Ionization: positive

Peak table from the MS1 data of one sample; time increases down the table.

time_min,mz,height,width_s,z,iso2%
14.27,149.024,7.1e0,3,-,-
14.27,728.492,1.7e1,4,-,-
14.27,729.476,7.1e0,3,-,-
14.29,101.008,1.4e1,12,-,-
14.29,707.488,6.1e0,4,-,-
14.30,256.918,9.1e0,4,-,-
14.30,636.632,8.1e0,7,-,-
14.30,895.417,7.1e0,4,-,-
14.31,733.452,2.6e1,3,-,-
14.31,621.604,7.1e0,3,-,-
14.32,186.979,3.4e1,8,1,-
14.32,101.071,2.1e1,10,-,-
14.32,618.422,1.5e1,4,-,-
14.32,353.280,6.1e0,6,-,-
14.32,599.411,4.1e1,4,-,-
14.32,182.960,3.6e1,7,-,-
14.32,634.417,2.0e1,5,-,-
14.32,564.538,8.1e0,5,-,-
14.32,140.955,8.0e0,5,-,-
14.33,182.966,4.0e1,22,-,-
14.34,100.012,2.6e1,11,-,-
14.34,110.017,2.1e1,6,-,-
14.34,570.452,1.7e1,5,-,-
14.34,182.189,1.1e1,5,-,-
14.34,444.341,7.1e0,6,-,-
14.35,125.973,1.1e1,10,-,-
14.35,138.979,1.0e1,3,-,-
14.35,101.961,9.0e0,5,-,-
14.35,100.955,7.3e0,4,-,-
14.36,165.990,1.8e1,9,-,-
14.37,113.969,1.6e1,8,-,-
14.38,161.969,6.1e0,5,-,-
14.38,140.997,4.5e1,5,-,-
14.38,223.993,2.4e1,12,-,-
14.38,504.434,7.1e0,4,-,-
14.39,897.417,8.1e0,6,-,-
14.39,604.592,6.1e0,4,-,-
14.40,186.977,3.0e1,10,-,-
14.40,562.528,7.1e0,6,-,-
14.41,284.913,2.9e1,11,-,-
14.41,552.537,1.1e1,4,-,-
14.41,421.349,7.1e0,4,-,-
14.42,608.640,8.1e0,5,-,-
14.42,518.482,6.1e0,6,-,-
14.42,102.129,6.1e0,6,-,-
14.43,241.892,2.6e1,6,-,-
14.43,536.184,1.7e1,3,-,-
14.43,101.508,1.4e1,3,-,-
14.43,256.913,1.3e1,5,-,-
14.43,114.014,1.3e1,4,-,-
14.43,512.413,7.1e0,5,-,-
14.43,291.603,6.1e0,6,-,-
14.43,110.019,2.1e1,10,-,-
14.43,241.887,2.0e1,9,-,-
14.44,113.961,1.5e1,5,-,-
14.44,137.966,8.1e0,5,-,-
14.45,541.184,4.1e1,4,-,-
14.45,840.519,1.0e1,8,-,-
14.45,153.962,6.9e0,4,-,-
14.45,291.109,6.1e0,6,-,-
14.46,506.244,2.6e1,3,-,-
14.46,616.572,1.0e1,6,-,-
14.46,568.591,7.1e0,5,-,-
14.46,112.973,5.8e0,6,-,-
14.47,595.595,7.7e0,4,-,-
14.48,145.953,2.9e1,7,-,-
14.48,156.990,1.3e1,8,-,-
14.48,702.533,1.2e1,10,-,-
14.48,138.976,1.2e1,5,-,-
14.49,165.991,1.6e1,4,-,-
14.49,687.109,1.1e1,5,-,-
14.49,596.601,1.0e1,4,-,-
14.49,293.880,6.1e0,4,-,-
14.49,506.257,3.2e1,5,-,-
14.49,114.018,1.3e1,11,-,-
14.49,637.649,8.1e0,6,-,-
14.49,413.322,5.8e0,4,-,-
14.50,537.182,2.0e1,5,-,-
14.51,449.251,1.8e1,4,-,-
14.52,182.965,3.7e1,10,-,-
14.52,490.440,1.3e1,5,-,-
14.52,604.574,1.2e1,4,-,-
14.52,987.513,1.2e1,6,-,-
14.52,895.408,1.1e1,3,-,-
14.53,270.599,2.4e1,15,-,-
14.53,536.187,1.8e1,5,-,-
14.53,158.969,1.6e1,4,-,-
14.53,101.009,1.2e1,4,-,-
14.53,608.611,1.0e1,4,-,-
14.54,483.266,3.0e1,8,-,-
14.54,443.332,1.3e1,4,-,-
14.54,526.427,1.2e1,12,-,-
14.55,965.540,2.1e1,2,-,-
14.55,110.018,1.6e1,7,-,-
14.55,620.604,1.2e1,4,-,-
14.55,102.127,7.7e0,4,-,-
14.55,467.396,6.1e0,4,-,-
14.56,511.215,1.3e1,8,-,-
14.56,548.508,1.1e1,3,-,-
14.56,101.005,6.1e0,4,-,-
14.57,101.070,2.4e1,15,-,-
14.57,449.250,2.0e1,4,-,-
14.57,495.465,8.1e0,4,-,-
14.58,537.184,2.7e1,8,-,-
14.58,578.566,1.2e1,8,-,-
14.58,588.560,1.2e1,6,-,-
14.58,518.471,9.4e0,4,-,-
14.58,318.570,8.1e0,3,-,-
14.59,140.998,4.4e1,10,-,-
14.60,115.967,2.8e1,15,-,-
14.60,965.525,2.8e1,6,-,-
14.60,966.548,1.5e1,5,-,-
14.60,494.820,8.1e0,4,-,-
14.60,621.615,7.2e0,5,-,-
14.60,290.610,3.3e1,20,-,-
14.60,291.609,1.4e1,7,-,-
14.60,539.538,6.1e0,5,-,-
14.61,304.974,1.1e1,4,-,-
14.61,503.211,8.8e0,5,-,-
14.61,101.965,6.1e0,3,-,-
14.62,536.172,1.6e1,5,-,-
14.62,512.231,9.1e0,4,-,-
14.63,271.092,4.5e1,14,-,-
14.63,552.550,1.4e1,4,-,-
14.63,634.646,7.1e0,4,-,-
14.64,380.320,1.1e1,4,-,-
14.64,338.350,9.2e0,4,-,-
14.65,100.011,2.0e1,11,-,-
14.65,506.468,1.4e1,4,-,-
14.65,502.209,9.7e0,7,-,-
14.65,433.241,2.1e1,6,-,-
14.65,286.911,1.2e1,6,-,-
14.65,947.511,1.1e1,5,-,-
14.65,257.265,1.0e1,6,-,-
14.66,182.962,3.6e1,4,-,-
14.66,520.492,1.2e1,5,-,-
14.66,550.521,1.2e1,4,-,-
14.67,540.189,3.7e1,9,-,-
14.67,223.990,2.3e1,7,-,-
14.67,540.544,1.2e1,3,-,-
14.67,112.083,8.8e0,4,-,-
14.67,367.188,6.2e0,5,-,-
14.68,639.122,2.8e1,2,-,-
14.68,524.513,1.6e1,4,-,-
14.68,313.903,1.3e1,7,-,-
14.68,632.608,1.1e1,8,-,-
14.68,840.517,1.0e1,2,-,-
14.69,965.541,1.6e1,5,-,-
14.69,158.978,1.2e1,4,-,-
14.70,271.097,3.7e1,3,-,-
14.70,687.116,1.5e1,5,-,-
14.71,566.551,2.0e1,6,-,-
14.71,271.594,1.8e1,3,-,-
14.71,478.443,9.2e0,4,-,-
14.72,110.017,2.3e1,11,-,-
14.72,608.601,1.9e1,9,-,-
14.72,498.513,7.5e0,5,-,-
14.72,575.541,7.1e0,4,-,-
14.73,424.381,1.1e1,6,-,-
14.73,534.490,1.1e1,7,-,-
14.74,142.989,2.2e1,4,-,-
14.74,594.582,1.7e1,5,-,-
14.74,512.518,9.7e0,7,-,-
14.74,117.961,8.1e0,4,-,-
14.75,145.956,3.6e1,11,-,-
14.75,312.267,2.4e1,6,-,-
14.75,562.499,1.4e1,3,-,-
14.75,291.109,1.0e1,7,-,-
14.75,686.115,9.1e0,3,-,-
14.76,467.275,3.2e1,7,-,-
14.76,101.073,2.4e1,6,-,-
14.76,182.190,1.4e1,4,-,-
14.76,605.549,1.0e1,5,-,-
14.76,537.188,2.3e1,5,-,-
14.76,433.233,1.9e1,6,-,-
14.77,494.476,2.2e1,8,-,-
14.77,639.121,2.1e1,3,-,-
14.77,518.464,1.5e1,3,-,-
14.77,117.958,1.3e1,3,-,-
14.78,506.258,3.1e1,3,-,-
14.78,449.252,2.6e1,10,-,-
14.78,302.980,2.5e1,2,-,-
14.78,552.545,2.2e1,9,-,-
14.78,895.420,1.3e1,5,-,-
14.78,841.515,6.1e0,5,-,-
14.79,314.274,1.7e1,7,-,-
14.79,602.555,1.5e1,5,-,-
14.79,572.538,8.1e0,6,-,-
14.79,178.991,7.1e0,5,-,-
14.79,188.986,6.8e0,6,-,-
14.80,182.966,4.3e1,6,-,-
14.80,594.593,1.8e1,3,-,-
14.80,142.986,1.8e1,5,-,-
14.80,565.534,1.0e1,5,-,-
14.81,618.581,1.4e1,3,1,-
14.81,526.542,8.1e0,3,-,-
14.82,284.914,3.4e1,3,-,-
14.82,115.964,2.3e1,6,-,-
14.82,620.610,2.0e1,8,-,-
14.82,158.961,1.3e1,8,-,-
14.82,574.518,1.2e1,5,-,-
14.82,560.527,1.3e1,5,-,-
14.82,686.124,1.0e1,5,-,-
14.82,401.282,6.2e0,5,-,-
14.83,113.018,3.9e1,4,-,-
14.83,604.573,1.6e1,8,-,-
14.83,291.609,1.2e1,4,-,-
14.83,617.577,1.1e1,2,-,-
14.83,394.347,1.0e1,5,-,-
14.83,101.967,6.1e0,5,-,-
14.84,492.454,1.4e1,5,-,-
14.84,117.966,1.2e1,4,-,-
14.84,577.535,8.1e0,4,-,-
14.85,182.962,3.5e1,3,-,-
14.85,731.425,2.3e1,6,-,-
14.86,482.468,1.8e1,4,-,-
14.86,540.433,1.3e1,7,-,-
14.86,574.534,1.2e1,5,-,-
14.86,624.644,1.2e1,5,-,-
14.86,715.189,1.1e1,4,-,-
14.87,141.959,2.4e1,8,-,-
14.87,443.335,1.1e1,5,-,-
14.87,605.586,9.1e0,5,-,-
14.87,565.547,8.4e0,5,-,-
14.87,494.814,1.2e1,2,-,-
14.88,541.199,5.0e1,7,-,-
14.88,448.250,3.0e1,7,-,-
14.88,110.019,3.0e1,10,-,-
14.88,484.480,1.9e1,5,-,-
14.88,618.592,1.7e1,3,-,-
14.88,650.652,1.4e1,3,-,-
14.88,561.523,1.1e1,6,-,-
14.89,564.545,2.8e1,4,-,-
14.89,286.916,1.9e1,4,-,-
14.89,532.488,1.5e1,9,-,-
14.89,114.018,1.4e1,6,-,-
14.89,688.155,1.0e1,4,-,-
14.89,137.965,7.5e0,4,-,-
14.90,111.690,6.1e0,4,-,-
14.91,313.904,1.9e1,5,-,-
14.91,146.975,1.2e1,4,-,-
14.91,663.659,1.0e1,5,-,-
14.91,154.973,8.7e0,7,-,-
14.92,284.907,3.6e1,6,-,-
14.92,241.886,3.3e1,11,-,-
14.92,566.554,2.3e1,2,-,-
14.92,496.478,2.1e1,7,-,-
14.92,271.101,1.7e1,7,-,-
14.93,453.782,2.6e1,6,-,-
14.93,606.595,2.3e1,5,-,-
14.93,101.011,2.3e1,8,-,-
14.93,618.598,2.1e1,3,-,-
14.93,544.479,1.5e1,4,-,-
14.93,676.658,1.0e1,6,-,-
14.93,688.647,7.1e0,4,-,-
14.93,505.246,3.9e1,6,-,-
14.93,608.614,2.1e1,5,-,-
14.93,562.537,1.7e1,5,-,-
14.93,290.608,7.9e0,5,-,-
14.94,485.280,2.2e1,6,-,-
14.94,520.483,1.9e1,3,-,-
14.94,512.518,1.6e1,3,-,-
14.94,563.529,1.6e1,4,-,-
14.94,687.131,1.4e1,3,-,-
14.94,124.964,1.1e1,4,-,-
14.94,258.912,1.1e1,4,-,-
14.94,619.585,1.0e1,4,-,-
14.94,535.503,9.7e0,5,-,-
14.95,110.017,2.9e1,6,-,-
14.95,616.564,1.3e1,10,-,-
14.95,856.521,1.3e1,3,-,-
14.95,436.368,7.1e0,3,-,-
14.96,223.985,3.2e1,5,-,-
14.96,536.519,2.4e1,5,-,-
14.96,449.268,2.1e1,4,-,-
14.96,596.617,1.7e1,8,-,-
14.96,246.879,1.3e1,4,-,-
14.96,537.196,1.1e1,2,-,-
14.97,560.518,1.9e1,5,-,-
14.97,158.970,1.7e1,3,-,-
14.97,183.966,1.4e1,5,-,-
14.97,644.604,9.1e0,4,-,-
14.97,605.595,8.1e0,6,-,-
14.98,245.883,4.3e1,13,-,-
14.98,539.202,2.8e1,10,-,-
14.98,314.273,2.4e1,6,-,-
14.98,634.608,2.1e1,5,-,-
14.98,590.555,1.9e1,4,-,-
14.98,480.452,1.7e1,4,-,-
14.98,526.519,1.7e1,6,-,-
14.98,533.481,9.1e0,3,-,-
14.98,508.468,1.6e1,5,-,-
14.98,274.887,9.1e0,6,-,-
14.99,506.246,1.3e1,5,-,-
14.99,341.906,1.0e1,5,-,-
14.99,580.212,9.6e0,5,-,-
15.00,145.955,4.0e1,8,-,-
15.00,453.776,2.4e1,4,-,-
15.00,256.915,1.8e1,8,-,-
15.00,645.596,1.0e1,6,-,-
15.01,138.980,3.1e1,6,-,-
15.01,622.623,2.4e1,5,-,-
15.01,109.517,9.4e0,5,-,-
15.02,186.981,5.0e1,11,-,-
15.02,552.534,2.7e1,6,-,-
15.02,508.480,2.7e1,10,-,-
15.02,158.968,2.1e1,6,-,-
15.02,593.573,1.5e1,6,-,-
15.02,507.472,1.5e1,6,-,-
15.02,642.622,8.6e0,5,-,-
15.03,541.201,4.9e1,10,-,-
15.03,534.499,3.0e1,14,-,-
15.03,568.570,1.9e1,3,-,-
15.03,646.626,1.9e1,11,-,-
15.03,478.422,1.1e1,5,-,-
15.03,654.677,8.7e0,4,-,-
15.04,562.530,3.3e1,4,-,-
15.04,447.245,3.1e1,7,-,-
15.04,520.480,3.0e1,6,-,-
15.04,608.597,2.0e1,8,-,-
15.04,596.593,1.9e1,5,-,-
15.04,467.280,1.8e1,3,-,-
15.04,511.517,1.2e1,4,-,-
15.04,536.509,2.4e1,9,-,-
15.04,580.569,2.4e1,7,-,-
15.04,622.614,2.3e1,5,-,-
15.04,561.511,1.4e1,6,-,-
15.04,553.556,1.0e1,6,-,-
15.04,101.967,9.1e0,7,-,-
15.05,621.605,1.6e1,5,-,-
15.05,603.576,1.1e1,5,-,-
15.06,550.523,2.9e1,6,-,-
15.06,647.615,1.4e1,5,-,-
15.06,112.966,1.1e1,6,-,-
15.06,928.257,8.1e0,5,-,-
15.07,183.962,1.4e1,5,-,-
15.08,241.885,2.9e1,5,-,-
15.08,630.586,1.7e1,9,-,-
15.09,610.628,2.8e1,4,-,-
15.09,506.469,2.3e1,5,-,-
15.09,156.994,2.2e1,7,-,-
15.09,646.611,2.1e1,4,-,-
15.09,535.507,1.1e1,3,-,-
15.09,165.990,4.7e1,15,-,-
15.09,284.910,4.5e1,13,-,-
15.09,113.966,2.8e1,15,-,-
15.09,494.796,2.7e1,7,-,-
15.09,484.494,1.2e1,4,-,-
15.09,490.434,9.0e0,4,-,-
15.09,272.885,7.1e0,4,-,-
15.10,142.988,4.2e1,5,-,-
15.10,314.279,2.4e1,5,-,-
15.10,624.643,2.2e1,5,-,-
15.10,449.262,1.7e1,8,-,-
15.10,167.988,1.6e1,10,-,-
15.10,103.958,1.5e1,3,-,-
15.10,549.515,1.5e1,5,-,-
15.10,102.505,1.2e1,4,-,-
15.11,580.581,2.8e1,4,-,-
15.11,146.980,2.7e1,9,-,-
15.11,274.894,1.5e1,5,-,-
15.11,246.876,1.3e1,8,-,-
15.11,111.917,1.3e1,3,-,-
15.11,357.271,1.2e1,6,-,-
15.12,622.612,2.6e1,7,-,-
15.12,554.568,2.6e1,4,-,-
15.12,244.886,2.2e1,3,-,-
15.12,577.545,1.9e1,4,-,-
15.12,618.599,1.8e1,6,-,-
15.12,856.515,1.6e1,6,-,-
15.12,413.307,1.6e1,6,-,-
15.12,567.568,1.4e1,3,-,-
15.12,633.611,1.3e1,4,-,-
15.12,563.525,1.3e1,4,-,-
15.12,666.684,8.3e0,3,-,-
15.13,111.278,1.9e1,5,-,-
15.13,660.627,1.6e1,3,-,-
15.14,632.618,2.4e1,9,-,-
15.14,182.185,1.3e1,5,-,-
15.14,647.653,1.0e1,4,-,-
15.14,110.518,1.0e1,3,-,-
15.15,538.523,2.8e1,4,-,-
15.15,117.963,2.4e1,14,-,-
15.15,648.646,2.4e1,9,-,-
15.15,596.609,2.1e1,6,-,-
15.15,494.461,2.3e1,7,-,-
15.15,554.563,2.2e1,8,-,-
15.15,542.201,1.4e1,4,-,-
15.16,110.019,4.8e1,41,-,-
15.16,138.979,3.1e1,8,-,-
15.16,111.281,1.8e1,6,-,-
15.16,530.481,1.5e1,5,-,-
15.16,111.900,8.1e0,6,-,-
15.17,606.592,3.2e1,3,-,-
15.17,664.673,1.9e1,9,-,-
15.17,137.965,1.6e1,9,-,-
15.18,552.535,4.2e1,4,-,-
15.18,207.021,1.5e1,10,-,-
15.18,497.477,1.4e1,6,-,-
15.18,380.333,1.0e1,5,-,-
